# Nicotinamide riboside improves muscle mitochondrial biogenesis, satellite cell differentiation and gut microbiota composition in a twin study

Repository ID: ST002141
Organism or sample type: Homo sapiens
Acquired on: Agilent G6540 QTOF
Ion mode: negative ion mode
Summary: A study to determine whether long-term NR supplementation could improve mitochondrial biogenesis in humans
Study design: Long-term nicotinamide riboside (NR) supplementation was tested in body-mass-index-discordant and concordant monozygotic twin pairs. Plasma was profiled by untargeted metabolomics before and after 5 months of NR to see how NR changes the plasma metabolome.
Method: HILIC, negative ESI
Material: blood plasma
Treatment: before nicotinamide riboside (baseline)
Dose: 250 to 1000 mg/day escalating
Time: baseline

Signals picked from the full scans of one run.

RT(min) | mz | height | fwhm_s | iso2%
1.04 | 601.000 | 1.1e3 | 12 | -
1.04 | 403.000 | 1.1e3 | 18 | -
1.04 | 414.996 | 1.1e3 | 17 | -
1.04 | 647.000 | 1.1e3 | 18 | -
1.04 | 627.003 | 1.1e3 | 37 | -
1.04 | 735.001 | 1.1e3 | 60 | -
1.04 | 474.996 | 1.1e3 | 48 | -
1.04 | 687.003 | 1.1e3 | 21 | -
1.04 | 679.011 | 1.1e3 | 7 | -
1.04 | 496.997 | 1.0e3 | 9 | -
1.04 | 625.000 | 1.0e3 | 48 | -
1.04 | 801.005 | 1.0e3 | 31 | -
1.04 | 168.990 | 1.0e3 | 6 | -
1.04 | 209.004 | 1.0e3 | 5 | -
1.04 | 673.001 | 1.0e3 | 13 | -
1.04 | 705.007 | 9.9e2 | 6 | -
1.04 | 589.002 | 9.9e2 | 13 | -
1.04 | 463.001 | 9.8e2 | 9 | -
1.04 | 538.995 | 9.8e2 | 12 | -
1.04 | 703.000 | 9.6e2 | 46 | -
1.04 | 603.001 | 9.6e2 | 36 | -
1.04 | 729.003 | 9.3e2 | 30 | -
1.04 | 675.004 | 9.3e2 | 13 | -
1.04 | 248.998 | 8.8e2 | 7 | -
1.04 | 132.868 | 8.8e2 | 4 | -
1.04 | 94.995 | 8.7e2 | 9 | -
1.04 | 869.013 | 8.6e2 | 12 | -
1.04 | 282.996 | 8.5e2 | 15 | -
1.04 | 861.005 | 8.1e2 | 15 | -
1.04 | 825.004 | 8.1e2 | 28 | -
1.04 | 895.007 | 8.0e2 | 3 | -
1.04 | 985.005 | 7.7e2 | 8 | -
1.05 | 292.989 | 1.2e3 | 25 | -
1.05 | 611.003 | 1.2e3 | 18 | 99
1.05 | 342.991 | 1.2e3 | 5 | -
1.05 | 392.988 | 1.2e3 | 15 | -
1.05 | 398.996 | 1.2e3 | 12 | -
1.05 | 649.004 | 1.1e3 | 5 | -
1.05 | 470.993 | 1.1e3 | 8 | -
1.05 | 224.996 | 1.1e3 | 4 | -
1.05 | 759.007 | 1.0e3 | 7 | -
1.05 | 883.011 | 1.0e3 | 25 | -
1.05 | 716.994 | 9.9e2 | 6 | -
1.05 | 719.003 | 9.8e2 | 35 | -
1.05 | 697.004 | 9.7e2 | 43 | -
1.05 | 727.006 | 9.5e2 | 10 | -
1.05 | 240.989 | 9.0e2 | 12 | -
1.05 | 753.003 | 8.9e2 | 28 | -
1.05 | 222.999 | 8.8e2 | 12 | -
1.05 | 779.009 | 8.7e2 | 24 | -
1.05 | 797.003 | 8.7e2 | 27 | -
1.05 | 689.002 | 8.6e2 | 19 | -
1.05 | 236.992 | 8.5e2 | 5 | -
1.05 | 380.994 | 8.5e2 | 7 | -
1.05 | 893.008 | 8.5e2 | 23 | -
1.05 | 328.997 | 8.5e2 | 7 | -
1.05 | 875.007 | 8.3e2 | 35 | -
1.05 | 827.007 | 8.1e2 | 42 | -
1.06 | 739.000 | 1.1e3 | 17 | -
1.06 | 681.002 | 1.1e3 | 20 | -
1.06 | 709.003 | 1.1e3 | 25 | -
1.06 | 699.003 | 1.0e3 | 15 | -
1.06 | 769.005 | 1.0e3 | 32 | -
1.06 | 755.004 | 9.7e2 | 40 | -
1.06 | 785.005 | 8.5e2 | 22 | -
1.06 | 905.012 | 8.0e2 | 9 | -
1.07 | 678.999 | 1.1e3 | 8 | -
1.07 | 711.005 | 1.1e3 | 26 | -
1.09 | 506.999 | 7.8e2 | 2 | -
1.11 | 655.007 | 9.8e2 | 8 | -
1.11 | 336.988 | 8.4e2 | 4 | -
1.12 | 368.989 | 1.1e3 | 6 | -
1.12 | 457.000 | 1.0e3 | 3 | -
1.12 | 667.000 | 9.7e2 | 32 | -
1.12 | 733.005 | 8.9e2 | 7 | -
1.13 | 348.995 | 1.2e3 | 12 | -
1.13 | 236.981 | 1.1e3 | 6 | -
1.13 | 432.993 | 9.7e2 | 6 | -
1.13 | 494.999 | 9.5e2 | 6 | -
1.13 | 823.013 | 8.3e2 | 7 | -
1.13 | 119.036 | 8.2e2 | 12 | -
1.14 | 256.986 | 9.9e2 | 15 | -
1.14 | 468.989 | 9.4e2 | 4 | -
1.14 | 604.997 | 8.4e2 | 6 | -
1.14 | 729.010 | 8.1e2 | 11 | -
1.15 | 420.996 | 1.1e3 | 8 | -
1.15 | 636.347 | 1.1e3 | 4 | -
1.15 | 396.990 | 9.7e2 | 5 | -
1.15 | 410.993 | 9.3e2 | 7 | -
1.15 | 518.992 | 8.3e2 | 5 | -
1.16 | 634.334 | 1.0e3 | 2 | -
1.16 | 761.000 | 9.7e2 | 39 | -
1.16 | 424.991 | 9.2e2 | 28 | -
1.16 | 542.990 | 8.8e2 | 6 | -
1.16 | 627.009 | 8.7e2 | 6 | -
1.16 | 462.993 | 8.6e2 | 3 | -
1.16 | 710.992 | 8.1e2 | 8 | -
1.16 | 212.990 | 8.1e2 | 3 | -
1.16 | 691.005 | 7.9e2 | 7 | -
1.17 | 250.994 | 1.1e3 | 9 | -
1.17 | 584.996 | 1.1e3 | 6 | -
1.17 | 714.997 | 1.0e3 | 11 | -
1.17 | 741.001 | 8.8e2 | 30 | -
1.17 | 679.003 | 8.8e2 | 75 | -
1.18 | 498.997 | 1.1e3 | 9 | -
1.18 | 564.994 | 1.1e3 | 4 | -
1.18 | 785.004 | 8.6e2 | 24 | -
1.19 | 476.989 | 1.0e3 | 7 | -
1.19 | 554.302 | 1.0e3 | 2 | -
1.19 | 286.992 | 9.8e2 | 6 | -
1.19 | 428.991 | 9.1e2 | 15 | -
1.19 | 298.995 | 8.6e2 | 16 | -
1.19 | 574.992 | 8.3e2 | 7 | -
1.19 | 511.001 | 7.9e2 | 4 | -
1.20 | 632.317 | 1.2e3 | 3 | -
1.20 | 614.997 | 8.9e2 | 16 | -
1.20 | 805.001 | 8.6e2 | 24 | -
1.20 | 366.997 | 8.3e2 | 6 | -
1.20 | 969.008 | 7.8e2 | 15 | -
1.21 | 405.001 | 1.1e3 | 6 | -
1.21 | 518.998 | 1.0e3 | 17 | -
1.21 | 536.998 | 9.5e2 | 5 | -
1.21 | 705.011 | 8.6e2 | 4 | -
1.21 | 520.995 | 8.3e2 | 7 | -
1.21 | 290.992 | 7.8e2 | 7 | -
1.22 | 530.302 | 1.2e3 | 3 | -
1.22 | 226.995 | 1.2e3 | 21 | -
1.22 | 339.004 | 1.0e3 | 6 | -
1.22 | 547.004 | 8.0e2 | 7 | -
1.22 | 509.000 | 7.8e2 | 4 | -
1.22 | 601.005 | 7.7e2 | 5 | -
1.23 | 381.000 | 9.0e2 | 11 | -
1.23 | 364.995 | 8.2e2 | 25 | -
1.24 | 502.992 | 9.7e2 | 13 | -
1.24 | 322.993 | 9.4e2 | 13 | -
1.24 | 396.995 | 9.0e2 | 3 | -
1.24 | 809.003 | 8.5e2 | 15 | -
1.25 | 645.000 | 1.1e3 | 26 | -
1.25 | 643.004 | 1.1e3 | 10 | -
1.25 | 656.320 | 1.0e3 | 4 | -
1.25 | 360.991 | 8.4e2 | 6 | -
1.25 | 416.997 | 8.2e2 | 6 | -
1.25 | 648.993 | 7.9e2 | 8 | -
1.26 | 344.986 | 1.1e3 | 15 | -
1.26 | 558.328 | 9.5e2 | 5 | -
1.26 | 681.005 | 8.6e2 | 10 | -
1.26 | 558.999 | 8.1e2 | 4 | -
1.27 | 598.995 | 1.2e3 | 31 | -
1.27 | 446.991 | 1.0e3 | 4 | -
1.27 | 490.991 | 9.8e2 | 8 | -
1.27 | 597.004 | 8.9e2 | 10 | -
1.28 | 1091.719 | 1.1e3 | 3 | -
1.28 | 478.997 | 1.0e3 | 29 | -
1.28 | 575.002 | 8.9e2 | 11 | -
1.29 | 304.992 | 1.1e3 | 10 | -
1.29 | 759.014 | 8.1e2 | 6 | -
1.30 | 600.997 | 9.3e2 | 11 | -
1.30 | 404.997 | 8.5e2 | 4 | -
1.31 | 306.995 | 1.1e3 | 22 | -
1.31 | 463.000 | 8.9e2 | 17 | -
1.31 | 701.003 | 8.7e2 | 21 | -
1.31 | 617.003 | 8.4e2 | 4 | -
1.31 | 726.998 | 8.1e2 | 12 | -
1.31 | 653.010 | 8.0e2 | 6 | -
1.32 | 394.988 | 1.2e3 | 15 | -
1.32 | 512.997 | 1.0e3 | 10 | -
1.32 | 705.004 | 9.0e2 | 5 | -
1.32 | 417.000 | 8.6e2 | 6 | -
1.32 | 762.996 | 8.1e2 | 6 | -
1.33 | 470.995 | 1.1e3 | 15 | -
1.33 | 422.998 | 1.1e3 | 20 | -
1.33 | 560.997 | 1.1e3 | 29 | -
1.33 | 434.993 | 1.0e3 | 15 | -
1.33 | 546.997 | 1.0e3 | 21 | -
1.33 | 444.993 | 9.7e2 | 21 | -
1.33 | 634.990 | 7.8e2 | 5 | -
1.34 | 1554.999 | 1.1e3 | 2 | -
1.34 | 296.997 | 1.1e3 | 22 | -
1.34 | 302.994 | 1.1e3 | 10 | -
1.34 | 569.003 | 1.0e3 | 14 | -
1.34 | 627.000 | 9.8e2 | 10 | -
1.34 | 611.000 | 9.3e2 | 24 | -
1.34 | 331.001 | 8.5e2 | 15 | -
1.34 | 733.006 | 8.2e2 | 18 | -
1.35 | 456.991 | 1.2e3 | 13 | -
1.35 | 406.996 | 1.1e3 | 26 | -
1.35 | 731.001 | 1.0e3 | 57 | -
1.35 | 528.993 | 9.4e2 | 12 | -
1.35 | 713.002 | 8.7e2 | 27 | -
1.36 | 341.000 | 1.2e3 | 29 | -
1.36 | 640.994 | 1.1e3 | 9 | -
1.36 | 558.996 | 1.1e3 | 20 | -
1.36 | 352.988 | 1.1e3 | 8 | -
1.36 | 368.988 | 1.0e3 | 12 | -
1.36 | 288.995 | 9.9e2 | 9 | -
1.36 | 402.996 | 9.3e2 | 18 | -
1.36 | 1025.631 | 9.0e2 | 2 | -
1.36 | 312.990 | 8.8e2 | 26 | -
1.37 | 514.997 | 1.1e3 | 20 | -
1.37 | 665.002 | 1.0e3 | 26 | -
